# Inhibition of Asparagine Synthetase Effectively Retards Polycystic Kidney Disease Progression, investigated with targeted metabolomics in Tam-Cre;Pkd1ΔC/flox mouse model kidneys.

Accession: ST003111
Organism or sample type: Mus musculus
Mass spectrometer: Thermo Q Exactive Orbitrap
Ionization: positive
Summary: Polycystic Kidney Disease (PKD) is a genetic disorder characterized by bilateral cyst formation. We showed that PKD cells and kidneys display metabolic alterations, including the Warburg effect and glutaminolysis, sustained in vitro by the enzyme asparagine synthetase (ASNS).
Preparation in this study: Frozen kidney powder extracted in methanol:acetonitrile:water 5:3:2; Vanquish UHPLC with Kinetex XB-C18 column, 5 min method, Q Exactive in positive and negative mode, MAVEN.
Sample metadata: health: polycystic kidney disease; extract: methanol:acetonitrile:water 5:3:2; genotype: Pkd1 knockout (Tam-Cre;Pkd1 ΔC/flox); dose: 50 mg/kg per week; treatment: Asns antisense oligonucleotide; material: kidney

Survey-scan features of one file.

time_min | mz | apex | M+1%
3.10 | 854.568 | 8.2e4 | 50
3.10 | 539.050 | 8.1e4 | 134
3.10 | 799.559 | 7.0e4 | 93
3.10 | 226.180 | 6.3e4 | -
3.11 | 568.340 | 1.6e5 | 29
3.11 | 844.526 | 1.1e5 | -
3.11 | 244.191 | 6.7e4 | -
3.11 | 540.701 | 5.9e4 | 102
3.11 | 228.196 | 1.1e5 | -
3.11 | 591.748 | 8.4e4 | 68
3.11 | 526.026 | 7.3e4 | -
3.11 | 777.544 | 9.0e4 | 91
3.11 | 578.724 | 6.3e4 | 74
3.12 | 577.072 | 1.1e5 | 92
3.12 | 524.373 | 1.1e5 | 64
3.13 | 756.033 | 1.0e5 | -
3.13 | 564.049 | 5.8e4 | 120
3.13 | 522.436 | 1.8e5 | 34
3.13 | 562.397 | 7.3e4 | 119
3.14 | 128.118 | 8.5e5 | -
3.14 | 755.531 | 9.7e4 | -
3.14 | 547.721 | 8.0e4 | 88
3.14 | 549.373 | 5.7e4 | 106
3.15 | 733.518 | 1.4e5 | 85
3.15 | 812.561 | 6.6e4 | 54
3.15 | 735.996 | 6.1e4 | 103
3.16 | 711.505 | 1.6e5 | 87
3.16 | 713.983 | 8.0e4 | 80
3.16 | 791.055 | 6.3e4 | -
3.16 | 534.698 | 5.4e4 | 95
3.17 | 110.020 | 1.4e6 | -
3.18 | 689.492 | 1.7e5 | 86
3.18 | 769.041 | 7.5e4 | -
3.18 | 466.410 | 7.0e4 | -
3.18 | 111.092 | 6.3e5 | -
3.18 | 691.970 | 9.2e4 | 71
3.18 | 431.250 | 5.5e4 | -
3.19 | 72.044 | 1.5e5 | -
3.19 | 746.528 | 7.8e4 | 113
3.19 | 110.020 | 1.4e6 | -
3.19 | 471.366 | 8.8e4 | -
3.20 | 179.093 | 5.7e5 | -
3.20 | 667.479 | 1.6e5 | 56
3.20 | 197.103 | 1.0e5 | -
3.20 | 123.079 | 1.1e6 | -
3.20 | 108.068 | 1.6e5 | -
3.20 | 87.092 | 1.4e6 | -
3.20 | 122.071 | 6.1e5 | -
3.20 | 135.079 | 1.8e5 | -
3.20 | 121.064 | 1.7e5 | -
3.20 | 669.957 | 9.3e4 | 69
3.20 | 129.122 | 9.0e4 | -
3.20 | 724.512 | 8.3e4 | 100
3.20 | 726.991 | 5.7e4 | 60
3.21 | 144.982 | 7.1e5 | -
3.21 | 645.466 | 1.5e5 | 72
3.21 | 647.944 | 8.6e4 | 77
3.22 | 383.367 | 7.4e4 | -
3.22 | 702.500 | 9.1e4 | 94
3.22 | 613.181 | 8.3e4 | -
3.23 | 623.453 | 2.2e5 | 58
3.23 | 625.930 | 8.8e4 | 56
3.24 | 610.184 | 5.6e5 | -
3.24 | 612.181 | 2.1e5 | -
3.24 | 680.988 | 8.1e4 | -
3.24 | 682.965 | 5.4e4 | -
3.24 | 110.522 | 1.3e5 | -
3.25 | 140.082 | 1.5e6 | -
3.25 | 128.118 | 1.1e6 | -
3.25 | 126.103 | 1.0e6 | -
3.25 | 111.092 | 9.7e5 | -
3.25 | 101.071 | 8.4e5 | -
3.25 | 153.113 | 6.0e5 | -
3.25 | 70.065 | 3.2e5 | -
3.25 | 167.129 | 3.2e5 | -
3.25 | 169.145 | 1.8e5 | -
3.25 | 601.440 | 1.7e5 | 90
3.25 | 179.129 | 1.6e5 | -
3.25 | 114.103 | 1.4e5 | -
3.25 | 154.134 | 1.3e5 | -
3.25 | 142.134 | 1.1e5 | -
3.25 | 603.917 | 1.1e5 | 57
3.25 | 178.134 | 7.0e4 | -
3.25 | 139.123 | 6.0e4 | -
3.25 | 611.185 | 3.0e5 | -
3.26 | 628.195 | 2.6e5 | 54
3.26 | 658.474 | 1.0e5 | 68
3.26 | 633.150 | 6.4e4 | 52
3.26 | 660.951 | 5.5e4 | 65
3.27 | 581.904 | 8.1e4 | 65
3.27 | 579.426 | 1.9e5 | 55
3.27 | 636.461 | 8.2e4 | 51
3.27 | 104.107 | 8.1e4 | -
3.29 | 559.891 | 7.7e4 | 63
3.29 | 327.093 | 5.3e4 | -
3.29 | 136.087 | 3.6e5 | -
3.29 | 344.262 | 3.5e5 | 23
3.29 | 100.063 | 2.6e5 | -
3.29 | 557.413 | 1.8e5 | 51
3.29 | 117.066 | 9.0e4 | -
3.29 | 614.447 | 7.3e4 | 72
3.29 | 128.118 | 1.3e6 | -
3.29 | 110.071 | 1.3e6 | -
3.29 | 97.076 | 1.2e6 | -
3.29 | 101.071 | 9.4e5 | -
3.29 | 123.079 | 9.2e5 | 7
3.29 | 112.087 | 6.8e5 | -
3.29 | 152.118 | 1.8e5 | -
3.29 | 422.384 | 1.6e5 | -
3.29 | 130.134 | 7.0e4 | -
3.30 | 535.400 | 1.6e5 | 63
3.31 | 427.339 | 2.1e5 | -
3.31 | 537.878 | 9.0e4 | -
3.31 | 405.358 | 7.0e4 | -
3.32 | 110.071 | 1.1e6 | -
3.32 | 830.562 | 6.3e4 | -
3.33 | 144.982 | 6.6e5 | -
3.33 | 515.865 | 8.2e4 | 44
3.33 | 513.387 | 1.4e5 | 75
3.33 | 110.522 | 9.8e4 | -
3.34 | 123.079 | 9.2e5 | -
3.34 | 491.374 | 1.3e5 | 60
3.34 | 493.852 | 8.9e4 | 47
3.34 | 455.296 | 7.5e4 | -
3.35 | 120.056 | 1.4e5 | -
3.35 | 191.093 | 6.0e4 | -
3.35 | 197.103 | 9.7e4 | -
3.36 | 454.293 | 3.0e5 | -
3.36 | 471.838 | 5.4e4 | -
3.38 | 110.522 | 1.4e5 | -
3.38 | 524.452 | 6.6e4 | -
3.38 | 539.162 | 4.1e5 | -
3.38 | 564.197 | 8.6e4 | -
3.39 | 128.118 | 1.1e6 | 7
3.39 | 126.103 | 9.2e5 | -
3.39 | 202.078 | 8.4e5 | -
3.39 | 101.071 | 7.7e5 | -
3.39 | 111.092 | 7.6e5 | -
3.39 | 112.087 | 6.1e5 | 5
3.39 | 165.113 | 4.0e5 | -
3.39 | 140.118 | 1.9e5 | -
3.39 | 125.107 | 1.8e5 | -
3.39 | 170.092 | 9.0e4 | -
3.40 | 557.095 | 1.5e5 | -
3.40 | 540.159 | 1.1e5 | 44
3.40 | 543.118 | 5.8e4 | -
3.40 | 127.123 | 5.7e4 | -
3.42 | 110.020 | 9.9e5 | -
3.42 | 144.982 | 6.4e5 | -
3.42 | 558.095 | 5.4e4 | -
3.42 | 541.121 | 2.6e5 | 39
3.43 | 107.061 | 4.0e5 | -
3.43 | 136.087 | 4.0e5 | -
3.43 | 100.063 | 3.0e5 | -
3.43 | 96.056 | 2.5e5 | -
3.43 | 125.071 | 2.5e5 | -
3.43 | 100.040 | 2.0e5 | -
3.43 | 121.064 | 1.9e5 | -
3.43 | 152.082 | 1.3e5 | -
3.43 | 519.139 | 1.2e5 | 43
3.43 | 165.077 | 9.8e4 | -
3.43 | 68.049 | 9.8e4 | -
3.43 | 134.071 | 9.0e4 | -
3.43 | 71.060 | 8.1e4 | -
3.43 | 94.053 | 5.9e4 | -
3.43 | 110.071 | 1.3e6 | -
3.43 | 97.076 | 1.3e6 | 5
3.43 | 163.098 | 1.3e6 | 9
3.43 | 95.061 | 7.6e5 | 5
3.43 | 122.071 | 6.8e5 | -
3.43 | 179.093 | 6.0e5 | 9
3.43 | 96.068 | 5.8e5 | -
3.43 | 70.065 | 4.0e5 | -
3.43 | 98.071 | 4.0e5 | -
3.43 | 138.103 | 3.3e5 | -
3.43 | 129.066 | 2.9e5 | -
3.43 | 131.082 | 2.8e5 | -
3.43 | 82.053 | 2.8e5 | -
3.43 | 108.068 | 2.5e5 | -
3.43 | 148.087 | 2.3e5 | -
3.43 | 160.074 | 2.0e5 | -
3.43 | 114.103 | 1.5e5 | -
3.43 | 137.082 | 1.2e5 | -
3.43 | 142.098 | 1.2e5 | -
3.43 | 162.090 | 1.2e5 | -
3.43 | 149.095 | 1.1e5 | -
3.43 | 84.056 | 1.0e5 | -
3.43 | 142.134 | 1.0e5 | -
3.43 | 225.098 | 7.8e4 | -
3.43 | 139.074 | 6.7e4 | -
3.43 | 121.065 | 5.3e4 | -
3.44 | 128.118 | 1.5e6 | 7
3.44 | 111.092 | 1.1e6 | -
3.44 | 101.071 | 9.9e5 | -
3.44 | 112.087 | 6.7e5 | -
3.44 | 72.081 | 2.3e5 | -
3.44 | 101.108 | 2.1e5 | -
3.44 | 196.156 | 9.6e4 | -
3.44 | 139.123 | 6.3e4 | -
3.45 | 111.092 | 7.3e5 | -
3.45 | 793.530 | 8.3e4 | -
3.45 | 233.151 | 5.6e4 | -
3.46 | 125.082 | 5.3e4 | -
3.46 | 284.295 | 5.9e4 | -
3.47 | 429.373 | 6.6e4 | -
3.48 | 708.512 | 1.6e5 | 41
3.48 | 706.496 | 1.5e5 | -
3.48 | 110.522 | 9.8e4 | -
3.48 | 166.134 | 7.6e4 | -
3.48 | 111.522 | 5.4e4 | -
3.48 | 663.454 | 1.9e5 | 46
3.48 | 681.484 | 1.2e5 | 22
3.49 | 110.020 | 1.1e6 | -
3.49 | 310.310 | 1.1e5 | -
3.49 | 144.982 | 6.1e5 | -
3.50 | 430.381 | 1.3e5 | 29
3.50 | 707.500 | 6.7e4 | -
3.50 | 175.098 | 1.7e5 | -
3.50 | 126.066 | 7.5e4 | -
3.51 | 97.076 | 1.1e6 | -
3.51 | 101.071 | 8.1e5 | -
3.51 | 680.480 | 2.5e5 | -
3.51 | 128.118 | 9.4e5 | -
3.51 | 127.087 | 9.2e4 | -
3.51 | 139.098 | 6.9e4 | -
3.51 | 742.496 | 5.9e4 | -
3.51 | 72.044 | 1.5e5 | -
3.51 | 169.108 | 5.9e4 | -
3.53 | 175.098 | 1.4e5 | -
3.53 | 594.494 | 8.7e4 | 36
3.54 | 110.522 | 1.1e5 | -
3.55 | 480.426 | 9.3e4 | 32
3.55 | 175.098 | 1.8e5 | -
3.55 | 485.381 | 1.0e5 | 34
3.56 | 87.092 | 1.1e6 | -
3.56 | 685.436 | 3.7e5 | 46
3.56 | 181.145 | 1.3e5 | -
3.56 | 480.309 | 1.1e5 | 29
3.56 | 204.124 | 9.7e4 | -
3.56 | 110.522 | 9.2e4 | -
3.56 | 776.232 | 9.0e4 | 79
3.56 | 127.106 | 7.4e4 | -
3.56 | 193.145 | 6.2e4 | -
3.56 | 220.156 | 5.4e4 | -
3.57 | 110.020 | 1.3e6 | -
3.57 | 371.358 | 7.2e4 | -
3.58 | 175.098 | 1.5e5 | -
3.58 | 161.082 | 4.0e5 | -
3.58 | 100.063 | 2.6e5 | -
3.58 | 138.066 | 2.1e5 | -
3.58 | 135.079 | 2.0e5 | -
3.58 | 100.059 | 1.6e5 | -
3.58 | 108.056 | 1.0e5 | -
3.58 | 177.077 | 8.4e4 | -
3.58 | 159.067 | 8.1e4 | -
3.59 | 175.098 | 1.4e5 | -
3.60 | 173.082 | 5.2e4 | -
3.60 | 111.020 | 4.7e5 | -
3.60 | 140.068 | 9.2e4 | -
3.60 | 111.522 | 6.5e4 | -
3.61 | 144.982 | 6.6e5 | -
3.62 | 96.068 | 3.7e5 | -
3.63 | 177.113 | 2.2e5 | -
3.63 | 100.063 | 2.0e5 | -
3.65 | 126.103 | 1.0e6 | -
3.65 | 155.129 | 3.1e5 | -
3.65 | 192.124 | 1.9e5 | -
3.65 | 190.109 | 1.9e5 | -
3.65 | 200.093 | 1.7e5 | -
3.65 | 178.109 | 1.5e5 | -
3.65 | 181.145 | 1.4e5 | -
3.65 | 180.124 | 1.4e5 | -
3.65 | 188.093 | 1.1e5 | -
3.65 | 176.093 | 8.5e4 | -
3.65 | 216.124 | 7.2e4 | -
3.65 | 214.109 | 6.4e4 | -
3.65 | 123.092 | 6.0e4 | -
3.65 | 171.160 | 5.6e4 | -
3.65 | 235.166 | 5.3e4 | -
3.65 | 358.277 | 1.2e5 | 27
3.65 | 812.557 | 9.8e4 | -
3.65 | 815.576 | 3.0e5 | -
3.65 | 786.541 | 2.0e5 | -
3.66 | 113.107 | 3.9e5 | -
3.66 | 208.156 | 8.0e4 | -
3.66 | 194.140 | 1.6e5 | -
3.66 | 191.129 | 5.6e4 | -
3.67 | 110.522 | 1.1e5 | -
3.67 | 135.067 | 6.6e4 | -
3.67 | 97.076 | 1.3e6 | -
3.67 | 136.087 | 4.2e5 | -
3.67 | 109.076 | 2.1e5 | -
3.67 | 175.098 | 1.8e5 | -
3.67 | 150.103 | 1.8e5 | -
3.67 | 120.056 | 1.7e5 | -
3.67 | 154.097 | 1.2e5 | -
3.67 | 134.071 | 1.0e5 | -
3.68 | 166.097 | 3.6e5 | -
3.68 | 105.045 | 6.2e4 | -
3.68 | 144.982 | 7.4e5 | -
3.68 | 202.109 | 3.1e5 | -
3.68 | 191.093 | 7.0e4 | -
3.68 | 243.135 | 6.0e4 | -
3.69 | 123.079 | 1.3e6 | -
3.69 | 126.103 | 9.7e5 | -
3.69 | 153.113 | 7.3e5 | -
3.69 | 179.093 | 6.8e5 | -
3.69 | 151.098 | 4.3e5 | -
3.69 | 149.082 | 3.8e5 | 10
3.69 | 176.106 | 3.3e5 | 9
3.69 | 167.093 | 3.2e5 | -
3.69 | 174.090 | 1.7e5 | -
3.69 | 147.067 | 8.1e4 | -
3.69 | 164.118 | 7.3e4 | -
3.69 | 118.050 | 6.6e4 | -
3.69 | 119.082 | 6.4e4 | -
3.69 | 125.084 | 6.4e4 | -
3.69 | 112.095 | 5.8e4 | -
3.69 | 98.048 | 5.5e4 | -
3.70 | 110.522 | 8.5e4 | -
3.70 | 180.138 | 5.3e4 | -
3.71 | 134.071 | 7.2e4 | -
3.71 | 181.108 | 7.5e4 | -
3.71 | 88.095 | 6.5e4 | -
3.72 | 391.284 | 1.2e6 | 25
3.72 | 110.522 | 1.0e5 | -
3.72 | 413.266 | 7.5e5 | 28
3.72 | 175.098 | 1.4e5 | -
3.72 | 429.240 | 8.9e4 | -
3.73 | 149.023 | 7.3e4 | -
3.74 | 128.118 | 1.5e6 | -
3.74 | 110.071 | 1.5e6 | -
3.74 | 140.082 | 1.2e6 | -
3.74 | 101.071 | 1.2e6 | -
3.74 | 126.103 | 9.1e5 | -
3.74 | 111.092 | 7.5e5 | -
3.74 | 122.071 | 5.4e5 | -
3.74 | 115.050 | 2.6e5 | -
3.74 | 115.087 | 1.4e5 | -
3.74 | 110.522 | 1.4e5 | -
3.74 | 141.066 | 7.3e4 | -
3.74 | 229.141 | 6.1e4 | -
3.74 | 102.128 | 1.0e6 | -
3.74 | 299.110 | 1.6e5 | -
3.75 | 90.977 | 1.2e6 | -
3.75 | 393.298 | 5.2e5 | 28
3.75 | 111.020 | 5.1e5 | -
3.75 | 69.045 | 4.1e5 | -
3.75 | 217.105 | 2.3e5 | -
3.75 | 371.316 | 1.3e5 | -
3.75 | 558.485 | 1.1e5 | -
3.75 | 229.137 | 7.2e4 | -
3.75 | 261.131 | 6.8e4 | -
3.75 | 116.107 | 5.3e4 | -
3.75 | 107.967 | 1.7e5 | -
3.75 | 566.322 | 1.2e5 | -
3.75 | 448.291 | 1.0e5 | -
3.76 | 90.977 | 1.4e6 | -
3.76 | 425.215 | 1.1e6 | -
3.76 | 158.964 | 6.9e5 | -
3.76 | 362.926 | 4.7e5 | -
3.76 | 243.942 | 2.4e5 | -
3.76 | 104.107 | 9.7e4 | -
3.76 | 162.907 | 9.4e4 | -
3.76 | 536.166 | 7.0e4 | 108
3.76 | 225.135 | 7.0e4 | -
3.76 | 311.929 | 6.9e4 | -
3.76 | 816.551 | 6.3e4 | -
3.76 | 832.584 | 1.5e6 | 54
3.76 | 724.528 | 1.3e6 | 46
3.76 | 768.554 | 1.2e6 | 47
3.76 | 756.552 | 8.5e5 | 49
3.76 | 764.523 | 8.4e5 | 53
3.76 | 758.570 | 6.6e5 | 55
3.76 | 750.544 | 5.5e5 | 47
3.76 | 896.539 | 4.6e5 | 49
3.76 | 88.112 | 4.3e5 | -
3.76 | 590.322 | 4.2e5 | 44
3.76 | 224.988 | 4.2e5 | -
3.76 | 804.553 | 4.0e5 | -
3.76 | 856.584 | 3.9e5 | 46
3.76 | 805.558 | 3.8e5 | -
3.76 | 746.510 | 3.7e5 | 47
3.76 | 430.914 | 3.5e5 | -
3.76 | 294.939 | 3.5e5 | -
3.76 | 790.537 | 3.3e5 | -
3.76 | 854.568 | 3.1e5 | 56
3.76 | 89.731 | 3.0e5 | -
3.76 | 544.340 | 3.0e5 | 36
3.76 | 829.053 | 2.8e5 | -
3.76 | 785.589 | 2.7e5 | -
3.76 | 772.526 | 2.6e5 | 43
3.76 | 812.559 | 2.4e5 | 49
3.76 | 840.589 | 2.4e5 | -
3.76 | 817.560 | 2.3e5 | 84
3.76 | 242.925 | 2.2e5 | -
3.76 | 723.542 | 2.2e5 | -
3.76 | 831.575 | 2.1e5 | 63
3.76 | 498.901 | 2.1e5 | -
3.76 | 92.062 | 2.0e5 | -
